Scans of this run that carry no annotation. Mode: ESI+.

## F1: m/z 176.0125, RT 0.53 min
#m/z;Relative intensity
86.006;14
86.996;14
95.011;100
96.005;19
97.008;4
97.996;4
104.017;15
116.008;12
125.014;17
146.007;7

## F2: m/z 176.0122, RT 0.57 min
#m/z;Relative intensity
76.998;8
77.991;8
86.006;24
86.994;6
95.011;100
96.004;22
99.989;6
104.017;44
116.008;17
125.015;9

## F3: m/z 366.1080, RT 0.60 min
#m/z;Relative intensity
111.010;100
111.048;20
121.030;39
129.020;27
139.003;29
139.041;30
140.010;18
213.067;16
289.110;19
331.067;25

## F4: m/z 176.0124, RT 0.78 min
#m/z;Relative intensity
77.979;3
86.007;36
95.011;100
96.007;6
98.987;4
104.017;32
107.004;7
107.994;5
109.028;4
116.008;7

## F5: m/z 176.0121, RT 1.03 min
#m/z;Relative intensity
86.004;31
86.994;7
95.010;100
96.000;16
104.015;39
107.992;4
116.007;13
118.003;4
125.012;10
146.010;5

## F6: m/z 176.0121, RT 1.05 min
#m/z;Relative intensity
86.004;10
86.992;14
95.010;100
95.994;5
96.014;4
104.016;29
105.014;7
116.007;19
125.011;12
146.009;6

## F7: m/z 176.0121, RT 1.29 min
#m/z;Relative intensity
76.995;11
86.005;51
86.994;13
95.010;100
96.001;19
104.015;48
105.016;12
107.002;17
116.006;38
120.006;8

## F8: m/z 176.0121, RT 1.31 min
#m/z;Relative intensity
76.997;13
79.026;7
86.004;60
88.993;7
95.010;100
95.999;23
104.014;48
109.002;7
116.007;22
125.020;8

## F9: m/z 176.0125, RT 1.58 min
#m/z;Relative intensity
78.985;7
86.005;73
86.999;7
89.115;5
95.010;100
96.002;17
104.015;56
107.077;6
116.007;20
146.008;10

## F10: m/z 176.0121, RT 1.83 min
#m/z;Relative intensity
77.994;7
86.005;55
95.010;100
95.999;32
104.015;58
107.001;14
109.993;5
116.005;34
125.011;9
146.005;11

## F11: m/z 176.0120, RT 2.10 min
#m/z;Relative intensity
77.000;14
86.005;21
86.995;8
95.010;100
104.016;39
107.990;4
116.007;33
118.001;4
125.012;5
146.012;7

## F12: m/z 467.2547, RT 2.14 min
#m/z;Relative intensity
81.071;72
85.029;19
95.087;96
97.029;19
105.074;18
127.039;13
133.057;16
137.133;100
155.144;67
173.152;27

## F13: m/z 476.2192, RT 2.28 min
#m/z;Relative intensity
85.029;49
87.041;14
95.085;26
97.030;19
115.039;29
124.052;53
133.048;50
165.092;45
183.099;100
261.111;18

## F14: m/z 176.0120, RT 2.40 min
#m/z;Relative intensity
76.999;12
86.005;48
86.090;6
87.001;16
95.010;100
96.001;13
97.996;7
104.015;62
116.005;14
146.009;18

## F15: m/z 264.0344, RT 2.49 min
#m/z;Relative intensity
79.022;12
156.014;10
165.025;15
165.153;13
174.027;100
182.066;15
183.035;10
195.029;20
204.028;47
211.027;22

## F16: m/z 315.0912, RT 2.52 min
#m/z;Relative intensity
137.024;19
189.057;9
197.060;14
212.049;23
215.033;14
255.067;13
284.125;10
285.040;41
300.065;19
315.087;100

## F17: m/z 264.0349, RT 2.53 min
#m/z;Relative intensity
79.026;15
156.021;7
158.958;8
160.040;14
161.009;9
169.036;9
174.026;100
195.026;21
204.029;63
211.024;11

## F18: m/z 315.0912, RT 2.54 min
#m/z;Relative intensity
137.024;19
149.024;13
197.061;16
212.048;24
226.065;18
255.066;20
283.062;20
285.042;27
300.064;16
315.088;100

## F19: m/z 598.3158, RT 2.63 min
#m/z;Relative intensity
87.044;42
101.061;86
119.070;58
155.073;82
173.082;55
187.093;23
205.107;80
278.099;21
291.144;100
308.175;36

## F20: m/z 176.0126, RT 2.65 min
#m/z;Relative intensity
76.999;8
77.994;10
86.005;45
86.996;20
95.010;100
96.001;23
104.015;39
107.001;6
116.007;19
146.010;13

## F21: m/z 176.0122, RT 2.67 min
#m/z;Relative intensity
76.999;15
78.015;4
86.005;41
86.995;13
95.010;100
96.002;5
97.008;5
104.016;71
116.006;16
146.008;8

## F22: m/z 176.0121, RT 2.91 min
#m/z;Relative intensity
77.001;8
86.005;31
88.001;7
95.011;100
96.002;10
97.001;4
104.016;48
116.006;33
125.012;6
146.011;6

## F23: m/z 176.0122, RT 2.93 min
#m/z;Relative intensity
76.999;11
86.004;15
86.994;6
95.010;100
96.001;13
97.996;3
104.016;39
116.007;20
125.010;7
146.008;7

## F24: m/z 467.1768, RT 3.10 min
#m/z;Relative intensity
245.045;16
247.061;18
391.121;29
393.101;13
395.115;52
407.151;14
409.133;12
421.167;18
449.160;25
467.173;100

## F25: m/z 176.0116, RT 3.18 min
#m/z;Relative intensity
76.989;4
86.005;45
86.995;11
95.011;100
96.007;10
104.015;26
107.004;6
116.006;11
125.010;4
146.011;3

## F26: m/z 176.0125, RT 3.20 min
#m/z;Relative intensity
85.985;5
86.007;35
86.996;12
95.010;100
95.999;20
97.008;7
104.016;68
108.012;11
116.008;31
125.013;10

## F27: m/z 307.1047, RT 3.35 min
#m/z;Relative intensity
79.022;7
131.051;10
147.046;9
159.046;11
175.040;40
187.041;11
213.052;5
214.061;8
229.087;100
230.090;12

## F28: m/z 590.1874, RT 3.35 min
#m/z;Relative intensity
205.050;35
229.085;45
232.023;22
257.069;100
261.098;37
266.074;37
303.058;40
304.050;27
371.109;100
380.120;29

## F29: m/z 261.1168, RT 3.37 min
#m/z;Relative intensity
91.056;10
119.050;14
134.036;5
147.044;7
175.039;20
177.055;4
190.025;10
205.051;100
206.055;9
261.115;9

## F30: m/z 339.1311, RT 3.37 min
#m/z;Relative intensity
119.050;5
147.045;10
162.033;4
175.040;10
177.055;8
190.029;9
205.050;100
206.053;8
261.112;48
262.118;6

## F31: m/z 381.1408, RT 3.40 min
#m/z;Relative intensity
131.048;14
159.046;27
173.059;6
175.042;20
187.040;100
187.075;14
188.047;10
229.087;75
230.089;11
303.125;18

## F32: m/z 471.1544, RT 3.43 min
#m/z;Relative intensity
79.023;3
131.050;6
147.044;14
159.044;10
165.055;5
175.040;16
187.039;39
188.043;3
229.087;100
230.088;10

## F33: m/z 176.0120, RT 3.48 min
#m/z;Relative intensity
76.997;9
86.005;35
86.993;11
95.010;100
100.865;8
104.015;45
107.002;14
116.007;44
125.012;27
146.008;14

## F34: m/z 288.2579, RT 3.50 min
#m/z;Relative intensity
70.066;35
88.075;50
95.083;10
106.088;100
107.087;15
203.051;14
227.202;70
228.206;25
270.242;16
270.293;15

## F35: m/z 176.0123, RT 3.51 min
#m/z;Relative intensity
86.002;20
87.996;5
88.112;5
95.009;100
95.999;5
104.014;26
105.012;4
106.984;5
116.006;22
137.002;5

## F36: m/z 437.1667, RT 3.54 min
#m/z;Relative intensity
123.043;14
149.133;13
287.135;14
337.097;17
349.134;25
365.096;17
401.136;22
419.104;16
419.151;100
420.158;52

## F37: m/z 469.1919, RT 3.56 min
#m/z;Relative intensity
213.051;16
231.065;25
339.088;13
361.105;17
379.116;100
380.123;17
437.161;72
438.167;15
451.174;32
469.185;53

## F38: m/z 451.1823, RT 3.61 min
#m/z;Relative intensity
135.080;8
189.021;6
213.057;15
231.065;21
249.079;6
361.107;8
379.119;100
380.122;15
433.168;12
451.177;53

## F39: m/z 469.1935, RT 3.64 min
#m/z;Relative intensity
193.013;41
211.025;33
213.055;5
321.037;6
323.056;17
341.066;100
342.070;8
367.126;6
413.124;48
469.187;8

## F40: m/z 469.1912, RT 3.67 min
#m/z;Relative intensity
177.021;8
325.069;8
335.089;8
353.105;17
367.117;8
377.102;9
395.114;18
409.163;9
451.177;100
452.183;19

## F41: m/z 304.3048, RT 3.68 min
#m/z;Relative intensity
91.055;100
92.052;9
93.072;5
138.999;7
166.007;5
167.007;6
212.239;51
221.090;8
227.001;6
304.303;68

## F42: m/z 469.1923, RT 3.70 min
#m/z;Relative intensity
177.019;13
219.068;13
229.049;11
307.060;15
325.073;12
353.103;25
367.118;11
395.111;18
451.176;100
452.181;21

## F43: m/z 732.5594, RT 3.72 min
#m/z;Relative intensity
87.049;16
117.092;100
175.134;66
231.170;14
233.176;22
291.199;19
397.022;12
465.340;12
715.530;20
732.553;82

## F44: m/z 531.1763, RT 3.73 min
#m/z;Relative intensity
205.048;12
325.071;36
367.123;17
379.118;11
395.111;28
396.116;27
451.173;100
452.178;11
453.185;10
475.119;22

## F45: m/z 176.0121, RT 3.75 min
#m/z;Relative intensity
72.884;4
86.005;46
86.995;8
95.010;100
96.007;10
99.866;5
104.015;62
105.015;10
116.007;29
125.012;9

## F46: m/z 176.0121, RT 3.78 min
#m/z;Relative intensity
86.005;23
86.992;12
88.005;6
94.943;5
94.986;6
95.010;100
96.007;18
104.014;51
116.007;17
170.960;3

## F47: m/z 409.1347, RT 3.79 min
#m/z;Relative intensity
81.034;31
127.043;36
163.038;37
187.042;59
217.046;36
218.055;40
233.078;46
254.036;31
261.079;100
391.348;38

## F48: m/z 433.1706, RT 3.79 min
#m/z;Relative intensity
189.020;3
189.060;4
191.037;4
231.065;3
243.062;3
267.102;3
285.118;11
379.121;3
415.161;5
433.167;100

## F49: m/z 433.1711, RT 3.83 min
#m/z;Relative intensity
121.067;9
135.043;7
142.084;5
175.043;5
213.059;4
231.062;6
255.071;6
285.113;21
415.155;14
433.167;100

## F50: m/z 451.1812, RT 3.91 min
#m/z;Relative intensity
155.070;20
163.132;7
231.065;5
285.110;19
317.193;7
361.105;6
379.118;11
415.154;10
433.163;100
434.166;17

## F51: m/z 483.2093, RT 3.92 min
#m/z;Relative intensity
135.082;5
213.053;17
231.064;20
249.073;4
361.103;11
379.115;100
380.121;14
433.164;5
451.172;47
452.175;10

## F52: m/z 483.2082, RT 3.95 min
#m/z;Relative intensity
177.016;8
205.049;12
219.066;8
307.060;9
325.069;11
353.100;15
367.117;10
395.112;17
451.174;100
452.176;21

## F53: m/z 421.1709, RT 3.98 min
#m/z;Relative intensity
151.039;36
163.039;7
283.093;8
295.063;20
331.098;24
337.114;16
349.109;43
365.103;36
403.152;8
421.166;100

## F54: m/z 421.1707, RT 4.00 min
#m/z;Relative intensity
135.048;14
151.037;44
163.037;18
213.054;12
283.101;11
295.056;16
309.114;9
349.108;23
365.101;13
421.169;100

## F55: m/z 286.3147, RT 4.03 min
#m/z;Relative intensity
93.070;100
220.133;69
259.057;56

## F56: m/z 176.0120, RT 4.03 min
#m/z;Relative intensity
76.999;24
77.989;11
78.895;12
86.005;52
95.009;100
95.062;14
104.016;14
116.002;10
125.009;18
155.013;10

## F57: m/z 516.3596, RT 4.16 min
#m/z;Relative intensity
87.045;33
103.040;100
121.065;66
135.079;53
165.091;43
241.145;32
247.206;31
291.232;32
373.188;42
516.354;36

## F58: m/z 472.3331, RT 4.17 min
#m/z;Relative intensity
87.043;31
89.061;36
91.053;37
103.040;69
121.065;100
135.084;84
197.116;54
283.153;28
291.238;38
329.164;67

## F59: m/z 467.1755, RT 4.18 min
#m/z;Relative intensity
135.044;100
151.037;14
163.041;13
181.047;43
185.061;14
215.066;18
231.066;71
337.113;43
367.113;27
405.172;36

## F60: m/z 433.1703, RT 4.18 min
#m/z;Relative intensity
93.073;7
147.083;6
215.075;13
224.103;6
231.061;8
239.064;8
285.111;25
317.069;7
378.073;6
433.165;100

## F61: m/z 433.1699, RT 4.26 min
#m/z;Relative intensity
226.097;4
241.091;4
243.064;6
285.110;14
303.101;4
390.125;4
397.145;5
400.121;4
415.156;8
433.166;100

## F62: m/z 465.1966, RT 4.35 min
#m/z;Relative intensity
164.047;32
189.017;10
189.055;25
213.055;20
231.064;47
361.076;8
391.118;9
409.125;100
410.136;20
465.192;81

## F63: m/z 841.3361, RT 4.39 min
#m/z;Relative intensity
219.067;7
283.094;2
299.053;3
311.055;2
335.092;3
353.103;100
354.106;19
355.106;1
421.165;43
422.169;7

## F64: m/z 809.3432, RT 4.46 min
#m/z;Relative intensity
295.060;4
303.102;5
307.058;2
331.097;31
332.100;6
349.108;85
350.112;14
405.172;100
406.175;22
407.178;2

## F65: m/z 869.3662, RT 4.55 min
#m/z;Relative intensity
135.081;2
213.055;6
231.066;12
249.077;3
361.109;12
362.110;3
379.119;47
380.123;9
435.182;100
436.184;21

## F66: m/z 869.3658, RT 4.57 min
#m/z;Relative intensity
213.055;11
231.066;18
249.076;5
361.107;15
362.110;4
367.118;5
379.119;63
380.121;14
435.181;100
436.184;19

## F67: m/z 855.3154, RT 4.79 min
#m/z;Relative intensity
339.088;29
353.101;30
363.087;37
381.099;36
389.105;23
437.161;100
438.163;25
445.167;21
799.239;73
800.244;33

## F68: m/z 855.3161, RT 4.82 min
#m/z;Relative intensity
311.056;14
353.099;21
379.082;16
389.101;31
393.135;21
435.145;100
436.146;19
437.161;55
445.163;43
799.237;38

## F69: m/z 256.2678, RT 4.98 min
#m/z;Relative intensity
79.024;29
84.061;7
84.082;28
96.899;9
141.925;7
173.045;13
174.904;6
178.947;14
236.012;13
256.266;100

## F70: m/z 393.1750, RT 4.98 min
#m/z;Relative intensity
248.086;5
276.077;6
283.061;21
291.103;7
319.100;47
320.099;5
321.071;8
337.108;100
338.114;10
393.173;9

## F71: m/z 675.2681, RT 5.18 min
#m/z;Relative intensity
231.065;20
333.078;12
470.095;6
471.104;9
509.125;6
563.140;21
564.142;10
619.199;16
620.205;11
675.259;100

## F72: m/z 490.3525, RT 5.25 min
#m/z;Relative intensity
173.028;9
249.066;78
305.096;8
305.132;77
361.194;100
417.116;7
417.251;71
418.269;7
473.319;66
474.316;16

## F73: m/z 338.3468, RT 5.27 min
#m/z;Relative intensity
93.073;14
97.100;14
114.092;19
149.133;18
163.153;13
170.155;15
296.290;18
303.304;39
321.318;24
338.344;100

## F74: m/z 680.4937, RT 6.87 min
#m/z;Relative intensity
327.080;13
383.144;33
439.202;44
495.267;70
496.271;21
551.331;40
607.392;59
608.395;17
663.454;100
664.458;40

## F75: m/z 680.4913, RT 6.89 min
#m/z;Relative intensity
327.076;19
383.139;36
439.200;56
495.263;87
496.268;16
551.326;43
607.388;58
608.402;18
663.449;100
664.448;26

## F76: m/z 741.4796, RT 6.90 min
#m/z;Relative intensity
383.138;30
439.200;44
495.264;70
496.273;18
551.327;49
552.337;14
607.389;48
608.391;22
663.450;100
664.454;26

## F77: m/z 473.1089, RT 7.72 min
#m/z;Relative intensity
116.054;41
128.142;14
129.151;4
170.973;4
172.116;60
173.119;5
210.076;8
288.033;13
289.044;8
473.102;100

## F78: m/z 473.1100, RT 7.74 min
#m/z;Relative intensity
116.050;31
117.050;16
172.114;100
173.119;51
174.117;7
197.983;7
204.085;8
215.930;8
288.031;26
380.995;8

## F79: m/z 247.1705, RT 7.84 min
#m/z;Relative intensity
79.023;15
102.972;11
124.088;100
136.075;10
148.083;5
153.895;6
164.968;13

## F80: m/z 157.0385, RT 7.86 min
#m/z;Relative intensity
79.022;100
86.004;14
86.082;3
86.993;15
92.948;4
95.008;36
95.999;5
104.013;20
116.004;5
146.005;3

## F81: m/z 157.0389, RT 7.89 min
#m/z;Relative intensity
77.000;4
79.022;100
86.003;16
86.991;8
95.009;34
96.000;10
104.014;15
113.017;3
116.008;4
125.009;2

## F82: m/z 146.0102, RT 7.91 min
#m/z;Relative intensity
70.958;39
88.953;27
90.948;84
95.011;35
100.944;25
106.926;22
116.911;41
123.990;25
130.965;22
134.917;100

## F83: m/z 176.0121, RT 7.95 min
#m/z;Relative intensity
76.999;7
86.005;27
86.996;8
95.010;100
96.007;7
104.015;42
107.002;5
116.007;22
125.012;14
146.008;7

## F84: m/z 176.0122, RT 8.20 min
#m/z;Relative intensity
70.978;4
77.000;11
78.017;4
86.005;35
95.010;100
96.003;14
104.016;44
116.007;29
125.009;9
146.008;11

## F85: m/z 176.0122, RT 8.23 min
#m/z;Relative intensity
76.999;7
77.988;7
86.005;30
95.010;100
96.000;13
104.015;53
116.006;54
116.991;7
125.012;8
146.008;10

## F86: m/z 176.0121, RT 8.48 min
#m/z;Relative intensity
86.005;19
86.997;12
95.010;100
96.002;9
104.016;21
105.012;5
116.005;9
117.008;6
118.001;5
125.012;8

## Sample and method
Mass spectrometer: Maxis II HD Bruker q-TOF
Preparation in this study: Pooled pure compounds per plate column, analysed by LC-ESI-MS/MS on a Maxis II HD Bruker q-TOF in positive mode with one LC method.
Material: 2-hydroxypropane-1,2,3-tricarboxylic acid
Run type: standard
Project: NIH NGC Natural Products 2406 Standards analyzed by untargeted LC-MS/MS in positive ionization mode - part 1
